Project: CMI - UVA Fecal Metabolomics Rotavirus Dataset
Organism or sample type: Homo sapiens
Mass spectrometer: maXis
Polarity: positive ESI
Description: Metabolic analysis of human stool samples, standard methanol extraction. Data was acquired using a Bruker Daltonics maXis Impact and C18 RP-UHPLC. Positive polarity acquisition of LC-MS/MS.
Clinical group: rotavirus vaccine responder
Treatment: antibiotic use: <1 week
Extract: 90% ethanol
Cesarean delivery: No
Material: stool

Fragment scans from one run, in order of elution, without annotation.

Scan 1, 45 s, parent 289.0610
high, >40% at m/z 126.0118.
mid, 10-40% at m/z 144.0240 198.0348 271.0520.
low, <10% at m/z 99.0011 127.0128 128.0069 145.0214 183.7782 202.9975 231.0982 237.1564 287.1668 289.0607.

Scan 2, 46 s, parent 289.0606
high, >40% at m/z 126.0115.
mid, 10-40% at m/z 144.0250 198.0355 289.0590.
low, <10% at m/z 88.0416 102.0549 116.0732 127.0154 128.1075 195.0375 237.1583 263.0426 271.0555 273.0534.

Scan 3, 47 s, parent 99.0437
high, >40% at m/z 99.0430.
mid, 10-40% at m/z 83.0872 85.0227 97.0270.

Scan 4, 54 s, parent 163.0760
high, >40% at m/z 84.9600 105.0333 163.0763.
mid, 10-40% at m/z 120.0806 136.9584 145.0491.
low, <10% at m/z 84.0794 90.9487 100.9712 101.0589 125.0228 135.0410 140.0001 146.0222.

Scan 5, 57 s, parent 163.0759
high, >40% at m/z 105.0329 163.0751.
mid, 10-40% at m/z 84.9598 106.0407 120.0821 136.9513.
low, <10% at m/z 103.0548 106.9898 111.1229 115.9713 118.9439 143.9988 145.0523 148.9755.

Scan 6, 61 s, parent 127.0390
high, >40% at m/z 84.9600 109.0272 127.0406.
low, <10% at m/z 84.8955 85.9537 88.0226 97.9883 99.0435 102.9728 104.0218.

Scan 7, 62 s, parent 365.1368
high, >40% at m/z 365.1387.
mid, 10-40% at m/z 120.0807 141.0225 144.0765 184.0826.
low, <10% at m/z 130.9812 165.0806 181.0404 197.0390 199.0514 230.0779 243.0816 255.9865 258.1727.

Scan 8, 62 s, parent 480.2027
high, >40% at m/z 120.0803 166.0867.
mid, 10-40% at m/z 167.0914.
low, <10% at m/z 119.0714 121.0826 142.9423 149.0575 173.0154 248.0547 266.9527 268.9671 299.0572 313.0190 346.0173.

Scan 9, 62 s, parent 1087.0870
high, >40% at m/z 922.0066.
mid, 10-40% at m/z 120.0821 166.0871 229.9250 789.9904 923.0126.
low, <10% at m/z 168.0692 246.9244 247.9279 299.9229 545.9518 677.9796 922.9399 924.0298.

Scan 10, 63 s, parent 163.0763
high, >40% at m/z 84.9594 105.0336 120.0821 163.0759.
mid, 10-40% at m/z 76.9270 103.0373 135.0375 137.0981 145.0508.
low, <10% at m/z 79.0559 99.9681 145.0113 146.0513 157.0135.

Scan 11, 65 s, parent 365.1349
high, >40% at m/z 365.1370.
mid, 10-40% at m/z 156.0765 166.0822 184.0760 233.0771.
low, <10% at m/z 112.0755 130.0676 230.0733 230.1309 244.9765 290.0475 290.9989 307.0446 335.0691.

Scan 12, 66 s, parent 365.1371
high, >40% at m/z 365.1380.
mid, 10-40% at m/z 247.1157.
low, <10% at m/z 75.0424 86.0978 120.0806 134.1017 149.0114 156.0835 166.0857 168.0847 184.0792 203.0896 213.8905 317.0542.

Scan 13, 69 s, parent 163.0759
high, >40% at m/z 84.9595 105.0344 120.0821.
mid, 10-40% at m/z 102.9674 118.9431 126.9703 127.0433 145.0159 163.0759.
low, <10% at m/z 87.0463 111.0451 121.0243 128.0240 137.0118.

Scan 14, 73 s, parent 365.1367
high, >40% at m/z 365.1364.
mid, 10-40% at m/z 157.0891 230.0793.
low, <10% at m/z 168.9974 173.1307 179.0087 184.0757 189.1479 219.0808 220.0683 247.1112 272.9925 303.1317 305.0334.

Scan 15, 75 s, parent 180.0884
high, >40% at m/z 180.0887.
mid, 10-40% at m/z 84.9580 99.0184 103.0409 106.0356 118.9425 122.0645 139.9622 141.9583 159.9713 161.0019 164.0702 167.0842 169.0621.

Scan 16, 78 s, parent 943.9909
high, >40% at m/z 943.9863.
mid, 10-40% at m/z 152.0187 325.1238.
low, <10% at m/z 91.0410 138.0566 145.0294 153.0598 165.0546 204.0892 258.0048 277.0995 282.1182 413.6818 450.7262.

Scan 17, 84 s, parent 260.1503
high, >40% at m/z 214.1462 232.1579 242.1421 260.1512.
mid, 10-40% at m/z 84.0439 86.0955 97.9682 135.0827 180.9130 196.1390 201.1912 215.1465 223.0432 243.1447.

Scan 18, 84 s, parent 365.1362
high, >40% at m/z 365.1405.
mid, 10-40% at m/z 149.0145.
low, <10% at m/z 83.9862 84.0465 116.0662 131.0864 189.0046 202.1278 206.9986 212.0750 230.1415 282.9997 291.0154 303.0685.

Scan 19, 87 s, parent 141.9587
high, >40% at m/z 84.9590 97.9699.
mid, 10-40% at m/z 95.0839 97.0677 100.0281 102.9665 111.0316 113.9617 123.0787 130.9634 131.9690.
low, <10% at m/z 86.0965 105.0017 125.9639.

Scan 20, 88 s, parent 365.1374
high, >40% at m/z 365.1405.
mid, 10-40% at m/z 120.0807 243.1023 249.0558 255.0438 307.0844.
low, <10% at m/z 170.9109 171.2054 183.0887 193.0059 281.8647 345.1779 348.0980 351.2378.

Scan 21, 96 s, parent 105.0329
high, >40% at m/z 105.0343.
mid, 10-40% at m/z 81.0308 103.0549.
low, <10% at m/z 77.0389 95.0498.

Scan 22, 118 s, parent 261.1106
high, >40% at m/z 214.1478 261.1125.
mid, 10-40% at m/z 86.0973 98.9688 135.9467 143.1210 145.0719 182.9585 189.0589 199.0985 205.0036 226.1550 239.0441 242.1438.

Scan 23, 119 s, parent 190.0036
high, >40% at m/z 84.9598.
mid, 10-40% at m/z 83.0488 100.9638 103.9557 113.0592 144.9653 146.0219 149.0127 157.0183 161.0082 162.9753 163.0242 165.0503 181.0375.

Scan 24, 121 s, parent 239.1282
high, >40% at m/z 105.0342 163.0763.
mid, 10-40% at m/z 84.0795 95.9776 99.0785 131.0508 136.0471 137.9933 149.0110 159.1200 165.0101 165.0813 180.9542 182.0261.

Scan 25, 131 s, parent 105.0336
high, >40% at m/z 105.0341.
mid, 10-40% at m/z 95.0491.

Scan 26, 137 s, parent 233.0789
high, >40% at m/z 233.0792.
mid, 10-40% at m/z 84.9590 100.9680 147.0003 160.9883 162.9690 163.0290 208.9742.
low, <10% at m/z 86.0951 132.9540 134.9737 135.1179 142.9425 181.0957.

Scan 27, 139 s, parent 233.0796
high, >40% at m/z 233.0798.
mid, 10-40% at m/z 84.9612 144.9586 162.9695.
low, <10% at m/z 113.9606 125.9861 163.0254 175.0209 181.0406 190.9635 193.0046 197.0698 208.9714 210.9824.

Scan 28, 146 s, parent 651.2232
high, >40% at m/z 337.1061.
mid, 10-40% at m/z 127.0415 138.0559 163.0618 204.0874 338.1107 491.1289.
low, <10% at m/z 85.0241 97.0283 126.0532 145.0517 160.9341 168.0730 366.1369.

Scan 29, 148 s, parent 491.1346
high, >40% at m/z 159.0014 272.0647 320.0764 353.0932 401.1034 410.1142 482.1267 491.1332.
mid, 10-40% at m/z 97.0300 143.0018 152.9847 189.0041 329.0781 344.0871.

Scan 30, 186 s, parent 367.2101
high, >40% at m/z 251.1263 365.1955 367.2069.
mid, 10-40% at m/z 111.0787 163.0771 163.1134 209.1196 230.0726 251.0958 260.1162 347.1839 349.1986 365.1329 365.2383.
